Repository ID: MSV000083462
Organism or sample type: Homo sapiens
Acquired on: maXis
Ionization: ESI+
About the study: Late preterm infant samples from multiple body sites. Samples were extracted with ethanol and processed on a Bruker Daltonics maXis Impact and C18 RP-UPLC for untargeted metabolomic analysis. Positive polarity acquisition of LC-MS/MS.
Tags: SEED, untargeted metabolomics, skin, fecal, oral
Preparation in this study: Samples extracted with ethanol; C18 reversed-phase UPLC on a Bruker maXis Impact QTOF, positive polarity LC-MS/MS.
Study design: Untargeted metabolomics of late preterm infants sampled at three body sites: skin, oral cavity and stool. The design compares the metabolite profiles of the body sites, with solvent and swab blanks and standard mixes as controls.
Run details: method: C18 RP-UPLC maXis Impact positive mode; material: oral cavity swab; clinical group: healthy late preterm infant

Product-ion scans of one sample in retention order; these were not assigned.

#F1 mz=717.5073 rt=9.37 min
```
713.978, 1.00
714.481, 0.68
714.979, 0.26
115.075, 0.23
175.134, 0.15
117.091, 0.15
389.252, 0.13
447.294, 0.12
713.480, 0.12
505.332, 0.09
715.484, 0.09
563.379, 0.08
387.235, 0.08
679.457, 0.07
```

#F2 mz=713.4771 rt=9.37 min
```
713.476, 1.00
87.045, 0.09
115.076, 0.08
117.091, 0.06
679.464, 0.05
175.133, 0.05
447.296, 0.05
505.335, 0.04
621.418, 0.04
690.982, 0.04
233.176, 0.04
157.122, 0.04
337.104, 0.03
563.379, 0.03
```

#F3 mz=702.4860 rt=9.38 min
```
365.136, 1.00
87.045, 0.72
117.092, 0.55
417.246, 0.31
699.482, 0.24
699.982, 0.23
475.290, 0.21
175.134, 0.20
157.124, 0.19
337.105, 0.19
115.077, 0.17
203.129, 0.17
233.176, 0.16
341.197, 0.15
```

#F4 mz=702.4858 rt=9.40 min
```
365.138, 1.00
87.045, 0.97
117.091, 0.33
157.123, 0.24
417.246, 0.22
699.481, 0.18
99.080, 0.17
175.134, 0.17
203.128, 0.16
359.203, 0.15
699.983, 0.15
337.105, 0.14
475.284, 0.13
261.171, 0.12
```

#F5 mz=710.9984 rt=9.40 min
```
365.137, 1.00
366.139, 0.47
87.045, 0.36
117.092, 0.27
337.105, 0.23
108.087, 0.18
690.471, 0.17
505.339, 0.16
157.124, 0.15
200.122, 0.15
175.133, 0.15
115.076, 0.14
709.469, 0.14
563.371, 0.12
```

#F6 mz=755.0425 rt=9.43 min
```
505.334, 1.00
117.091, 0.95
175.134, 0.93
447.293, 0.82
389.251, 0.79
621.418, 0.71
563.377, 0.71
233.176, 0.53
186.125, 0.52
679.458, 0.50
157.105, 0.47
737.506, 0.42
157.121, 0.35
215.146, 0.30
```

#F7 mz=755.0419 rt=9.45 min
```
447.293, 1.00
389.251, 0.98
505.335, 0.87
175.134, 0.84
117.092, 0.80
563.376, 0.78
679.457, 0.72
621.417, 0.65
186.125, 0.50
157.105, 0.44
233.175, 0.40
737.506, 0.39
157.121, 0.37
313.199, 0.36
```

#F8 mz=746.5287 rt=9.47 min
```
117.091, 1.00
447.293, 0.88
505.334, 0.80
175.133, 0.72
563.375, 0.67
389.251, 0.60
115.076, 0.53
621.418, 0.50
679.459, 0.44
233.176, 0.39
157.122, 0.35
737.504, 0.31
157.104, 0.30
313.200, 0.30
```

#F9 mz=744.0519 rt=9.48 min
```
117.091, 1.00
447.293, 0.94
175.134, 0.81
505.334, 0.76
115.076, 0.74
563.376, 0.70
389.252, 0.65
621.418, 0.61
233.176, 0.49
679.463, 0.44
157.122, 0.42
737.503, 0.39
445.276, 0.30
313.199, 0.28
```

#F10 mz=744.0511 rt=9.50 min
```
117.091, 1.00
447.293, 0.96
175.134, 0.77
115.075, 0.73
505.335, 0.66
621.421, 0.62
563.375, 0.60
389.252, 0.58
679.459, 0.47
742.499, 0.45
157.123, 0.43
233.176, 0.41
445.278, 0.39
737.503, 0.34
```

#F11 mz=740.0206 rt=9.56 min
```
87.045, 1.00
115.076, 0.80
117.092, 0.75
679.458, 0.53
99.081, 0.50
157.123, 0.45
719.494, 0.41
175.134, 0.36
737.497, 0.36
337.102, 0.35
389.252, 0.32
475.287, 0.30
200.121, 0.29
359.202, 0.28
```

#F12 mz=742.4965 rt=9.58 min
```
742.497, 1.00
87.045, 0.06
117.092, 0.04
621.417, 0.04
505.335, 0.03
447.292, 0.03
115.076, 0.03
184.074, 0.03
719.994, 0.03
157.123, 0.03
719.499, 0.03
679.459, 0.03
737.498, 0.02
387.237, 0.02
```
